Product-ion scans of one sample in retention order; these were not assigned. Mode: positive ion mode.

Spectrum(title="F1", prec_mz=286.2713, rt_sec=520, peaks=[(284.294, 1.00), (120.103, 0.22), (184.092, 0.18), (283.765, 0.16), (268.295, 0.16), (266.148, 0.15), (137.966, 0.15), (185.073, 0.15), (207.027, 0.14), (270.316, 0.14), (240.257, 0.13), (111.119, 0.13), (238.895, 0.13), (171.072, 0.12), (221.080, 0.12), (103.917, 0.12)])

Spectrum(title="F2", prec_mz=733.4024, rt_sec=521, peaks=[(463.245, 1.00), (553.254, 0.87), (610.327, 0.86), (582.696, 0.83), (498.912, 0.77), (110.110, 0.75), (476.755, 0.72), (513.015, 0.69), (580.498, 0.69), (311.255, 0.67), (424.899, 0.67), (664.776, 0.67), (431.169, 0.62), (457.860, 0.62), (466.561, 0.62), (482.546, 0.62), (525.844, 0.62), (365.314, 0.61), (568.897, 0.61), (530.861, 0.59), (599.102, 0.59), (226.952, 0.58), (521.277, 0.58), (267.087, 0.56), (301.224, 0.55), (481.376, 0.55), (716.425, 0.55)])

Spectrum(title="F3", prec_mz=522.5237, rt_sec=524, peaks=[(111.041, 1.00), (461.686, 1.00), (214.153, 0.93), (171.108, 0.91), (409.778, 0.91), (410.765, 0.91), (249.922, 0.87), (109.102, 0.85), (161.894, 0.81), (299.069, 0.81), (435.277, 0.81), (469.225, 0.76), (248.854, 0.74), (407.783, 0.74), (478.920, 0.74), (320.867, 0.72), (270.319, 0.70), (467.179, 0.70), (496.266, 0.70), (498.796, 0.70), (280.299, 0.68), (462.153, 0.68), (371.178, 0.67), (496.679, 0.65)])

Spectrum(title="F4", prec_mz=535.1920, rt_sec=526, peaks=[(507.278, 1.00), (447.214, 0.89), (508.289, 0.60), (533.270, 0.57), (508.244, 0.51), (448.233, 0.50), (419.229, 0.47), (435.255, 0.46), (422.842, 0.45), (447.374, 0.44), (521.250, 0.43), (224.877, 0.41), (319.005, 0.41), (462.264, 0.41), (479.535, 0.41), (433.510, 0.40), (463.270, 0.40), (532.177, 0.39), (433.199, 0.38), (533.480, 0.30)])

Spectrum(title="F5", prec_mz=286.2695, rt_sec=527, peaks=[(284.295, 1.00), (229.243, 0.15), (268.299, 0.12), (119.091, 0.11), (284.341, 0.11), (67.062, 0.11), (264.767, 0.10), (265.126, 0.10), (100.132, 0.10), (220.956, 0.10), (174.895, 0.10), (80.050, 0.08)])

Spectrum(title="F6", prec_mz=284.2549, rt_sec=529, peaks=[(252.079, 1.00), (268.299, 1.00), (103.065, 0.84), (123.117, 0.77), (140.929, 0.68), (252.761, 0.67), (247.935, 0.66), (282.151, 0.63), (282.276, 0.62), (191.084, 0.60), (172.167, 0.59), (188.918, 0.59), (212.232, 0.59), (158.154, 0.58), (217.113, 0.56), (117.089, 0.55), (265.254, 0.55), (180.179, 0.53), (282.215, 0.53), (200.201, 0.52), (267.913, 0.52), (262.028, 0.51), (103.093, 0.49), (243.134, 0.49), (181.059, 0.48)])

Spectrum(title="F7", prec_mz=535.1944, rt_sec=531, peaks=[(435.258, 1.00), (430.930, 0.85), (494.200, 0.82), (331.924, 0.73), (533.483, 0.72), (363.131, 0.68), (464.304, 0.66), (504.317, 0.62), (532.546, 0.61), (533.253, 0.59), (406.230, 0.58), (448.261, 0.58), (507.223, 0.58), (312.841, 0.57), (354.837, 0.57), (493.258, 0.57), (508.276, 0.57), (434.328, 0.55), (448.220, 0.54), (434.250, 0.53), (436.275, 0.53), (437.867, 0.53), (405.202, 0.51), (475.227, 0.51), (257.242, 0.50), (428.336, 0.50), (184.897, 0.49), (307.127, 0.49), (420.180, 0.47), (491.187, 0.47), (507.258, 0.38), (507.270, 0.35)])

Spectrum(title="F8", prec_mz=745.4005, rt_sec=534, peaks=[(709.376, 1.00), (226.951, 0.60), (466.524, 0.25), (200.957, 0.22), (404.920, 0.18), (236.127, 0.18), (151.111, 0.17), (309.269, 0.16), (630.795, 0.16), (509.251, 0.16), (661.504, 0.16), (235.133, 0.15), (313.275, 0.15), (618.214, 0.15), (669.394, 0.15), (392.871, 0.15), (418.286, 0.15), (633.448, 0.15), (695.770, 0.15), (685.740, 0.14), (741.764, 0.14), (682.300, 0.14), (227.959, 0.13), (382.847, 0.13), (667.937, 0.13), (710.371, 0.13), (731.550, 0.12), (693.341, 0.12)])

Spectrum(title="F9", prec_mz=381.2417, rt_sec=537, peaks=[(109.100, 1.00), (337.034, 0.68), (331.678, 0.65), (226.957, 0.64), (322.863, 0.63), (365.437, 0.62), (268.818, 0.59), (179.110, 0.57), (313.225, 0.57), (341.024, 0.53), (359.205, 0.53), (146.126, 0.47), (346.788, 0.47), (228.955, 0.46), (180.129, 0.45), (353.198, 0.45), (354.268, 0.45), (225.195, 0.41), (296.201, 0.41), (366.335, 0.41), (305.098, 0.39), (367.349, 0.39), (232.928, 0.38), (242.846, 0.38), (268.302, 0.38), (378.786, 0.38)])

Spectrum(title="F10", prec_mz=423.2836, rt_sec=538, peaks=[(288.925, 1.00), (229.961, 0.54), (421.243, 0.50), (399.183, 0.45), (283.742, 0.44), (197.075, 0.43), (336.943, 0.42), (198.158, 0.39), (316.116, 0.39), (287.718, 0.38), (314.841, 0.36), (357.156, 0.36), (312.997, 0.35), (380.282, 0.35), (267.277, 0.34), (390.072, 0.34), (413.219, 0.33), (107.968, 0.32), (206.110, 0.32), (421.434, 0.32), (220.932, 0.31), (331.218, 0.31), (224.073, 0.30), (385.238, 0.30), (381.164, 0.29), (385.175, 0.27), (226.954, 0.25), (385.185, 0.23)])

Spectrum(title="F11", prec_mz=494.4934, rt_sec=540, peaks=[(423.342, 1.00), (288.925, 0.45), (455.122, 0.41), (491.338, 0.36), (424.347, 0.30), (492.454, 0.27), (492.537, 0.27), (188.104, 0.26), (362.931, 0.25), (449.229, 0.25), (424.380, 0.25), (140.960, 0.24), (481.735, 0.24), (226.952, 0.23), (390.041, 0.21), (242.282, 0.21), (173.153, 0.20), (356.917, 0.20), (418.840, 0.19), (209.120, 0.19), (381.315, 0.18), (322.967, 0.18), (456.144, 0.18), (461.278, 0.18), (352.110, 0.18), (395.150, 0.18), (430.918, 0.17), (491.797, 0.17), (158.962, 0.16), (483.095, 0.16), (424.895, 0.14)])

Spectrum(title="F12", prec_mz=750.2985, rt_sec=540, peaks=[(709.379, 1.00), (711.378, 0.45), (710.381, 0.31), (712.380, 0.22), (747.521, 0.17), (693.350, 0.11), (748.520, 0.11), (713.383, 0.11), (449.145, 0.09), (490.183, 0.08), (497.311, 0.08), (655.311, 0.08), (341.244, 0.07), (549.518, 0.07), (226.949, 0.07), (158.974, 0.07), (746.514, 0.07), (121.102, 0.06), (681.411, 0.06), (667.727, 0.06), (658.871, 0.06), (253.884, 0.05), (280.894, 0.05), (494.559, 0.05), (246.216, 0.05), (495.298, 0.05), (389.204, 0.05), (590.466, 0.05), (666.452, 0.05), (669.038, 0.05), (693.405, 0.05), (122.100, 0.05), (183.065, 0.05), (716.928, 0.05), (430.915, 0.05), (747.860, 0.04)])

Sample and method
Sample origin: Cyanobacteria
Mass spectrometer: maXis
Preparation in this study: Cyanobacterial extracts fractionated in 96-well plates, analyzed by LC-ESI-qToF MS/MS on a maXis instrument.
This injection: method: LC-ESI-qToF MS/MS, maXis
Project: Cyanobacteria
Repository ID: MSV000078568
